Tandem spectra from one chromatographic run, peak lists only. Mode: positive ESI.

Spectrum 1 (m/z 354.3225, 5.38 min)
strong (>30%): 331.3022 313.2958
medium (5-30%): 354.3238 332.3057 177.1269 75.0246 295.2857 196.1470 117.0775 131.0907 349.3210 111.0617 113.0768 78.9975 147.0850 176.0774 129.0815 86.9971

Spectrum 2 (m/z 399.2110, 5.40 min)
strong (>30%): 399.2124
medium (5-30%): 397.3173 378.0056 380.3125 379.3152 397.2598 354.7039 222.9707 397.0664 397.1913 122.9273
weak (<5%): 387.0041 243.0689 337.1639 180.8952 384.3295

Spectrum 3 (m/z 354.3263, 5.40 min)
strong (>30%): 331.3026
medium (5-30%): 332.3100 77.0062 313.2900 117.0757 113.0778 131.0913 135.0825 289.2650 314.2942 75.0259 99.0640 349.3113 127.0908 81.0714 161.1028 352.2819 133.0836

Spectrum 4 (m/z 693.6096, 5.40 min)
strong (>30%): 693.6096
medium (5-30%): 675.6054 440.3112 198.8609 519.2581 691.8132 561.4549 582.3818 466.2512 438.9818 634.5284 233.9730 365.3128 525.9163 570.2546 676.6183 678.6540 326.7446

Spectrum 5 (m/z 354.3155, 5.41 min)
strong (>30%): 331.3057 354.3188 313.2938
medium (5-30%): 131.0888 332.3044 295.2836 113.0789 147.0811 77.0062 350.3101 101.0414 135.0825 117.0722 349.3222 80.9456 149.0976 333.3029 280.9969

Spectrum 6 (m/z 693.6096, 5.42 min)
strong (>30%): 693.6178
medium (5-30%): 678.5934 676.6034 213.1453 691.5126 242.8464 270.1153 206.8911 508.9551 521.2663 440.3096 281.8708 395.2041 493.0869 206.9169 254.8987 420.9578 426.1975

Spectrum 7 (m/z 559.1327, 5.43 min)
strong (>30%): 559.1306
medium (5-30%): 373.0931 374.0933 227.0505 182.8965
weak (<5%): 355.0778 357.0752 216.9281 165.9280 520.9208 232.0190 345.2499 399.8125 286.2087 295.1689 140.0697 196.8633 297.9971

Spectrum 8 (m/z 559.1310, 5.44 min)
strong (>30%): 559.1312
weak (<5%): 372.1034 355.0730 357.0641 534.2065 373.0949 223.0654 374.0902 254.2036 100.0782 535.7600 207.0287 224.0827 502.3056 452.8543 355.0352 514.0728 301.0583

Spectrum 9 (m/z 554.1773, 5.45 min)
strong (>30%): 551.6387 371.1003 355.0691 223.0627 225.0383
medium (5-30%): 373.1050 372.1050 224.0620 356.0693 226.0539 552.6359 297.0802 281.0533 299.0620 550.6233 99.1162 270.2518 551.3403

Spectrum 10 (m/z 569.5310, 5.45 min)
strong (>30%): 569.5334
medium (5-30%): 566.5781 328.3431 311.3166 309.3359 311.2889 282.2837 283.2786 331.3102 312.2964 535.4138 137.1315 196.8667
weak (<5%): 101.0408 310.3221 527.0062 82.9400 150.9715

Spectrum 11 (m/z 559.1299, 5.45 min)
strong (>30%): 559.1314
medium (5-30%): 519.2671
weak (<5%): 528.8284 373.1068 474.4515 277.0259 326.3053 223.0662 366.7167 225.8811 557.4106 191.0477 464.9811 556.4684 375.0227 399.2079 401.1160 431.0884

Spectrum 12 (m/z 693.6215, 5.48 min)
strong (>30%): 693.6112
medium (5-30%): 676.6115 396.7015 678.5670 675.6100 439.3115 525.4011 122.0136 289.7892 396.8754 262.8661 367.7607 673.5239 189.0400 524.8810 381.8275 520.9988 495.2036

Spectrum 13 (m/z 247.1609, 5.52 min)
strong (>30%): 124.0866 206.1406 247.1644
medium (5-30%): 125.0914 165.1089 148.0855 230.1428

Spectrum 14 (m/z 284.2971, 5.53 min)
strong (>30%): 284.2974
medium (5-30%): 80.9458 138.9135 125.1012
weak (<5%): 135.1197 230.1841 243.8744 259.8928 159.0593 193.0004 198.8640

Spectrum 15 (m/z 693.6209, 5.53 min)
strong (>30%): 693.6124
medium (5-30%): 439.3216 675.6093 300.8100 167.0264 677.6006 82.9449 337.0822 303.9039 510.6869 691.3417 311.2982 237.1131 429.2935 440.3260 627.1587
weak (<5%): 518.8953 642.8979

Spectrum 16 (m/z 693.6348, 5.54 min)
strong (>30%): 675.5944 676.5989 679.5945 297.0938 308.1953 472.2274 453.6511 552.5214 401.7231 372.0999 519.2545 363.2812 408.9198 677.5720 421.2498 525.4202 118.9996 194.9969

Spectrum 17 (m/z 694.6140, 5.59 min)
strong (>30%): 694.6141
medium (5-30%): 675.6011 676.6215 440.3239 424.3087 251.1238 526.4236 344.7950 269.8635 459.7212 531.5244 369.0832 519.1990 675.6647 413.3018 459.6720 309.2819 687.4598

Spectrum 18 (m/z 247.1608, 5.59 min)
strong (>30%): 124.0858
medium (5-30%): 125.0943 148.0877 165.1081 120.0051 231.0704
weak (<5%): 124.0493

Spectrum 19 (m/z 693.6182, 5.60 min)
strong (>30%): 693.6136
medium (5-30%): 675.6024 675.5506 678.5820 676.6065 308.1400
weak (<5%): 674.3617 677.5897 221.8471 283.2614 373.7812 558.1826 281.0059 434.9644 335.2036 336.8376 405.2729 244.8387

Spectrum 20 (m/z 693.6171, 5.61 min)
strong (>30%): 693.6100
medium (5-30%): 675.6182 525.4071 525.9048 439.3177 676.5933 463.7985 677.6015
weak (<5%): 283.2609 284.8057 609.5413 229.0354 370.7569 178.9017 691.6116 360.7799 254.0391 287.2393

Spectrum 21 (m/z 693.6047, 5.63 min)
strong (>30%): 675.6117 320.1962 678.6271 675.8344 677.5925 676.6113 193.0871 284.8258 80.9446 440.3171 381.2999 622.0239 497.4106 603.4191 439.3268 524.9231 675.5696 673.6115

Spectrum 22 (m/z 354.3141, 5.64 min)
strong (>30%): 331.3044 313.2935
medium (5-30%): 113.0767 111.1177 77.0047 131.0884 349.3146 149.0957 330.2925 303.2649 332.3067 90.0429 85.0987 125.1295 101.0417 329.2914 314.2934 93.0359

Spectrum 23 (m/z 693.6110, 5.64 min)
strong (>30%): 676.6034 675.6076 377.2532 439.3285 230.9885 309.0149 406.1361 524.9055 643.2748 690.4612 526.4032 677.3781
medium (5-30%): 691.5004 649.9852 675.6680 511.2804 551.4820 644.0318

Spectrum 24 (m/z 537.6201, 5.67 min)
strong (>30%): 537.6158
medium (5-30%): 299.3195 285.3346 375.2786 289.8195 299.3439 456.6793 282.2795
weak (<5%): 421.0456 286.1704 312.3678 535.4601 371.8275 534.6084 271.2804 256.2660 281.3023 158.9618

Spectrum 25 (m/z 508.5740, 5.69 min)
strong (>30%): 97.1006 463.8128 282.2726 284.2671 391.7968 320.7956 506.4799 82.9436 273.2511 186.8702 506.5578 184.8848 451.8074 402.9557 394.3018 460.1363 341.2994 302.7400

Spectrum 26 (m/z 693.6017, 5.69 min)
strong (>30%): 677.6068 675.5977 365.8745 690.5092 676.5941 551.0277 647.1545 675.5195 539.7356 493.7340 440.3083 525.3359 678.6014 252.1716 205.1570 439.3074 550.7000 205.9206

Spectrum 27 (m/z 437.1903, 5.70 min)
strong (>30%): 437.1920
medium (5-30%): 378.7511 370.7331 245.1187 312.7579 399.3221 242.8418 123.0357 165.9274 300.9742 80.9439 257.1814 340.7957 375.3492 179.9143 381.3358 212.1021 196.9925

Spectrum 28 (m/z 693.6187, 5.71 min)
strong (>30%): 693.6094
medium (5-30%): 675.6055 691.5159 676.6024 595.3170 691.3790 184.8898
weak (<5%): 595.4164 676.7508 247.1924 390.0757 375.3701 525.3972 531.7185 525.9095 590.2122 381.2593 354.9585

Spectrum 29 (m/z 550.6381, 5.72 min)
strong (>30%): 548.4812 311.2949 463.2317 548.3962 107.0434 137.1002 223.8802 547.3634 534.2495 491.2674 298.3560 82.9477 250.8886 360.0229 367.1989 451.1407 240.1188 377.1955

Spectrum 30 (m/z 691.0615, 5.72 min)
strong (>30%): 675.5926 689.4216 403.2108 473.4087 384.2275 573.2729 607.0154 381.3137 648.1380 219.0200 525.8914 215.0980 278.8089 440.3208 416.1726 676.6201 677.6222 473.9848

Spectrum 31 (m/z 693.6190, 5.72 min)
strong (>30%): 693.6193
medium (5-30%): 675.6087 676.6159 691.4210 691.4589 242.8441 677.5876 313.2666 524.4233 82.9442 158.9646 691.3203 189.0580 191.0292 561.3563 690.4042
weak (<5%): 411.1885 679.5764

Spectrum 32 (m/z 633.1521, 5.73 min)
strong (>30%): 633.1510
medium (5-30%): 223.0612 357.0620 356.0701 415.2099 447.1338 351.2242 631.5417 300.0811 373.1086
weak (<5%): 244.9855 266.8246 358.0600 233.2237 374.0990 356.9442 371.0432 245.0588

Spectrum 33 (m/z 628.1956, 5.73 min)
strong (>30%): 355.0732 371.1010
medium (5-30%): 281.0513 223.0708 372.1018 446.1306 445.1180 299.0656 297.0834 429.0891 301.0703 497.2323 344.8673 341.0142 224.0731 225.0444 356.0685 612.3334

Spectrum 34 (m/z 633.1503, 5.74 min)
strong (>30%): 633.1505
medium (5-30%): 357.0683
weak (<5%): 373.1008 371.0988 372.1086 358.0711 374.0993 299.0640 356.0732 287.0072 223.0668 431.0801 224.0689 225.0650 355.0711 268.9994 226.0630 300.0568

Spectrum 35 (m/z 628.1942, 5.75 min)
strong (>30%): 371.1017 355.0707 223.0639 372.1022 373.1005
medium (5-30%): 299.0600 281.0482 356.0688 445.1153 225.0428 267.0021 429.0867 297.0822 224.0674 359.0255 360.0334 447.1142 341.0158

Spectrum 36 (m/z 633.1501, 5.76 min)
strong (>30%): 633.1509
medium (5-30%): 357.0683
weak (<5%): 373.1014 372.1038 223.0648 356.0774 447.1158 299.0689 371.1005 374.0976 224.0602 281.0563 225.0589 361.0467 433.0882 431.0887 360.0395 106.9645

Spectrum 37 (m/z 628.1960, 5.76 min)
strong (>30%): 371.1025 355.0699 223.0651 356.0687 266.9983 299.0646 373.1024
medium (5-30%): 372.1002 429.0872 297.0843 357.0712 225.0414 285.0081 446.1236 341.0175 224.0666 281.0488 359.0287

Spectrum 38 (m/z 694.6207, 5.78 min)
strong (>30%): 694.6146 675.6006
medium (5-30%): 676.6036 678.5898 633.1451 446.1825 190.9039 679.7286 691.5453 551.5165 653.1271 171.0122 692.4995 550.4734 635.1367 380.3673 487.4238 692.4280

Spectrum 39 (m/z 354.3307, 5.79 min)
strong (>30%): 331.3027 332.3084
medium (5-30%): 313.2907 77.0037 333.3059 314.2960 95.0157 117.0779 103.0569 115.0593 99.0607 151.1468 330.2926 130.0800 324.3250 132.0921 114.0757 312.8072

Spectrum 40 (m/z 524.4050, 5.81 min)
strong (>30%): 522.5978
medium (5-30%): 507.4167 369.2661 271.1305 308.0884 319.1867 118.9724 337.8082 263.0074 200.0653 107.0407 123.0428 462.4294 524.3984 522.4241 522.7710 439.3105 311.2864

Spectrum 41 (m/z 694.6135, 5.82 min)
strong (>30%): 694.6159
medium (5-30%): 691.4952 676.6059 526.9127 675.5925 677.5748 301.0840 440.3026 409.2314 410.2397 339.9419 373.2984 689.9151 435.2121 536.6004 440.3661 526.4188 179.0723

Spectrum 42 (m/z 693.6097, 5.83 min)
strong (>30%): 693.6149
medium (5-30%): 675.5866 439.3016 676.6080 311.2939 525.4157
weak (<5%): 677.5787 354.9814 312.2511 416.7303 527.1435 675.6536 183.0624 526.4172 551.5016 375.1606 344.2281 248.9345

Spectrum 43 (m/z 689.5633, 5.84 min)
strong (>30%): 524.9102 675.6030 353.2856 190.9068 686.4319 676.6049 581.9846 331.2859 523.4009 615.7084 527.4180 248.2213 550.9917 244.0922 393.3071 525.4131 675.4702 360.3187

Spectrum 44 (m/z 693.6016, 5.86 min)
strong (>30%): 693.6108
medium (5-30%): 675.6047 439.3212
weak (<5%): 190.9027 385.7797 524.9138 677.6064 440.3157 354.0602 263.1424 576.7752 200.0397 346.7832 676.5811 536.4001 313.2898 691.4988 211.0924

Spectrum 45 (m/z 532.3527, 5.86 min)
strong (>30%): 284.3348 314.2571 529.4427 492.2034 318.0940 334.2188 466.9961 233.1911 300.0667 392.0817 286.8539 451.7863 459.0069 398.1294 369.7839 80.9478 236.9748 473.6921

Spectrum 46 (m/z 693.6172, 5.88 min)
strong (>30%): 693.6115
medium (5-30%): 117.0313 675.6122 677.5780 439.3074
weak (<5%): 691.5065 676.6056 198.8468 678.5869 158.0451 242.8526 676.5641 341.2290 650.9537 639.7889 82.9426 308.8086 680.6290

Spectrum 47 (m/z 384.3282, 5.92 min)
strong (>30%): 384.3321
medium (5-30%): 382.3387 348.2998 178.0977 350.1267 338.3529 295.1098 301.0521 365.3414 80.9444 339.3376 382.2322 382.2674
weak (<5%): 158.9654

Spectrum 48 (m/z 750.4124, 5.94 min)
strong (>30%): 709.3757 711.3714 710.3808
medium (5-30%): 712.3729 235.1293 610.2869 473.1508 369.2241 590.8857 346.7754 577.2290 580.9792 604.5408 748.3740 693.3895 694.3093 406.3289 413.2771

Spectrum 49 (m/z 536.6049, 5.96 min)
strong (>30%): 536.6129
medium (5-30%): 282.2787
weak (<5%): 281.2904 283.2865 299.3011 302.3113 107.9683 280.8674 489.8371 520.3703 268.9804 491.8935 493.2097 280.9096 220.1780 282.3116 487.8095 534.4730

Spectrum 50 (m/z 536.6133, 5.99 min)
strong (>30%): 536.6147
medium (5-30%): 282.2786 299.3068
weak (<5%): 284.3300 197.0828 533.3262 534.5938 283.2849 284.2903 489.8186 152.0239 120.9535 95.9397 379.3073 475.0296 273.8055 300.3145 352.8230

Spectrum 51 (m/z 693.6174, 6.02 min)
strong (>30%): 693.6144
medium (5-30%): 677.6003 676.6000 675.5865 675.6170 429.1125 316.8607 152.1562 190.8966 523.3660 369.2431 439.3212 363.7842
weak (<5%): 227.1039 467.0915 524.6955 460.1148 206.8941

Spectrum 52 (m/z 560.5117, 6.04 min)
strong (>30%): 557.4169 558.4398 348.7947 558.4783 420.9504 206.8916 558.2939 365.0269 558.6511 417.2282 518.9756 282.2742 299.3021 298.8414 493.6700 225.0647 297.8450 107.9684

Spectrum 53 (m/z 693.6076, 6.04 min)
strong (>30%): 693.6142
medium (5-30%): 675.6012 677.6017 439.3260 676.6042 504.7668
weak (<5%): 361.8372 433.8666 303.9276 373.2275 184.8881 462.9120 286.9821 390.7919 575.5210 656.5507 690.5287 241.0227

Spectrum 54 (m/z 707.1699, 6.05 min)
strong (>30%): 707.1674
weak (<5%): 373.1011 357.0739 286.0089 705.4911 356.0738 224.0686 561.5167 341.0171 362.0305 430.0887 537.5780 399.2011 291.8466 374.7433 225.0405 150.1007 253.1058

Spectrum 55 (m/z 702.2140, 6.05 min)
strong (>30%): 371.1021 445.1210 430.0899 355.0680 372.1083 356.0749 223.0656 429.0861 299.0612 373.1018
medium (5-30%): 300.0658 446.1213 297.0823 225.0452 644.0289 357.0705 286.0134 360.0288

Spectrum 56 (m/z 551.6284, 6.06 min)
strong (>30%): 551.6318
medium (5-30%): 535.5145 296.2614 313.2893
weak (<5%): 298.3516 450.2613 279.2843 305.1364 466.0928 280.2628 299.3023 239.1461 549.3635 80.9467 254.8238 282.2856 359.1773 190.9002

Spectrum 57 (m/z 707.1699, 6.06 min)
strong (>30%): 707.1686
weak (<5%): 357.0640 373.0999 223.0636 356.0723 445.1281 372.1038 299.0598 355.0692 371.0935 225.0684 448.1054 225.0440 447.1266 226.0572 669.1502 447.1154 644.0021

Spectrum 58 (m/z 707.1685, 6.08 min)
strong (>30%): 707.1693
weak (<5%): 447.1335 372.0981 373.0971 355.0685 223.0638 356.0720 644.0181 285.0056 357.0782 446.1191 431.0994 371.1063 423.8379 429.0865 301.0713 360.0287 343.0144

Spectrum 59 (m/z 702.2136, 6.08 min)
strong (>30%): 371.1028 355.0663 372.1022 223.0666 373.1035 341.0224 429.0901 281.0532 356.0668
medium (5-30%): 431.0894 446.1276 359.0365 297.0899 445.1233 644.0142 357.0734 530.8634 267.0103

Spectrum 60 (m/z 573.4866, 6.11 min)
strong (>30%): 571.6122 489.7700 300.8180 233.1390 313.8824 343.0514 515.3975 184.8888 571.7042 243.9360 351.2555 371.0930 405.7616 407.0601 467.8469 264.9849 571.4683
medium (5-30%): 272.7932

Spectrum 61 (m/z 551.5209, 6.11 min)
strong (>30%): 551.5189 282.2819 299.3078 313.2891 256.8104 298.3456 479.2715 179.0716 197.0784 255.1397 295.1449 514.5020 549.4193 80.9479 197.0131 97.9765
medium (5-30%): 417.2203 420.3683

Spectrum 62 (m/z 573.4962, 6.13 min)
strong (>30%): 573.4891
medium (5-30%): 80.9485 323.0702 443.4384 184.8881 570.6305 331.1248 136.0526 571.3704 360.3240 423.3458 409.2487 221.0210 329.1669 496.3783 488.2549 244.8461 383.2569

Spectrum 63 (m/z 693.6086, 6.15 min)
strong (>30%): 693.6135
medium (5-30%): 675.5962 676.6020 677.5859 678.5941 608.9666 206.8947 439.3175 376.9392
weak (<5%): 80.9456 356.8990 303.8374 343.2247 342.7691 267.0997 293.1640 544.7095 690.5552

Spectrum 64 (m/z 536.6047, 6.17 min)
strong (>30%): 282.2791 299.3067
medium (5-30%): 281.2946 283.2808 300.3097
weak (<5%): 272.2900 275.0658 253.2614 494.2664 358.4406 281.8300 453.7871 188.8979 470.8520 395.4292

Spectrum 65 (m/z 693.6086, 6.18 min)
strong (>30%): 693.6144
medium (5-30%): 675.6014 677.5961 508.0289 504.7100 326.2907 285.8134 232.0535 409.8043
weak (<5%): 437.1953 456.2944 82.9425 578.9860 677.4963 326.7831 121.0149 184.9807 690.2260

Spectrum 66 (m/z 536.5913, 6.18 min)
strong (>30%): 282.2793 299.3051
medium (5-30%): 283.2856 281.2945 300.3097 363.7857 519.5255 301.3133 489.8020
weak (<5%): 284.3293 285.3380 316.2095 214.8714 472.7967 533.6616 392.8204 393.0288 487.7895

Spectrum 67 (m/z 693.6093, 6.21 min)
strong (>30%): 693.6134
medium (5-30%): 675.5983 676.6070 439.3204 678.6006 410.8688 254.8312 338.8505 440.3326
weak (<5%): 676.9449 677.5954 465.6667 190.9009 274.8813 406.1369 266.8501 384.9834 492.6564

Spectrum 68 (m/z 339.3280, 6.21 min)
strong (>30%): 226.2180 304.3107 97.1010 236.9895 321.3158 111.1180 114.0984 323.0789 212.2073 198.9991 113.1351 296.3049 164.9285 149.1305 303.3077 123.1174 184.8837 192.1866

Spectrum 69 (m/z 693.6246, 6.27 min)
strong (>30%): 693.6160
medium (5-30%): 676.6133 433.2061 437.1956 158.9721 83.0208 365.7773
weak (<5%): 569.7916 121.0078 440.3132 536.5122 148.9339 124.0903 232.0682 443.3286 459.1366 665.4340 691.3179

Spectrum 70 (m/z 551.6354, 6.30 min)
strong (>30%): 551.6326
medium (5-30%): 80.9473 503.3999 214.9862 282.2815 151.8493
weak (<5%): 265.1036 298.3426 166.0163 364.1660 546.4033 278.8967 381.1141 216.9595 361.0942 375.1231 501.8300 198.8634

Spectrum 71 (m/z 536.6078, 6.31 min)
strong (>30%): 536.6154
medium (5-30%): 282.2787 299.3087 281.2901
weak (<5%): 489.8109 361.1791 381.8053 471.8004 426.7962 213.1236 318.7631 186.8815 138.9095 343.0190 201.0969 373.0933 487.8180 408.7902

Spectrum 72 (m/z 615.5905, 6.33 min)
strong (>30%): 477.4323 171.0003 414.8093 165.9243 561.3420 199.1314 455.9835 489.7428 342.7729 612.5941 457.3218 256.8139 328.7312 366.1765 572.8274 218.9074 559.5183 133.0819

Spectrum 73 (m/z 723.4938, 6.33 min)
strong (>30%): 685.4365 686.4429 663.4584
medium (5-30%): 551.3190 607.3978 495.2538 664.4593 665.4537 687.4225 496.2652
weak (<5%): 609.3835 545.6642 495.1614 312.3057 338.8533 438.8530 517.9603 686.6926

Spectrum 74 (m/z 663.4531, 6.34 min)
strong (>30%): 663.4589 607.3956 551.3257 495.2681
medium (5-30%): 439.2028 608.4078 496.2817 552.3301 311.2953 440.1999 327.0803 383.1433 649.6779 384.1543 497.2717 608.7600 159.1630 197.0807

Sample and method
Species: Homo sapiens
Acquired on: maXis
Run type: standard
Data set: DrugMetabolism
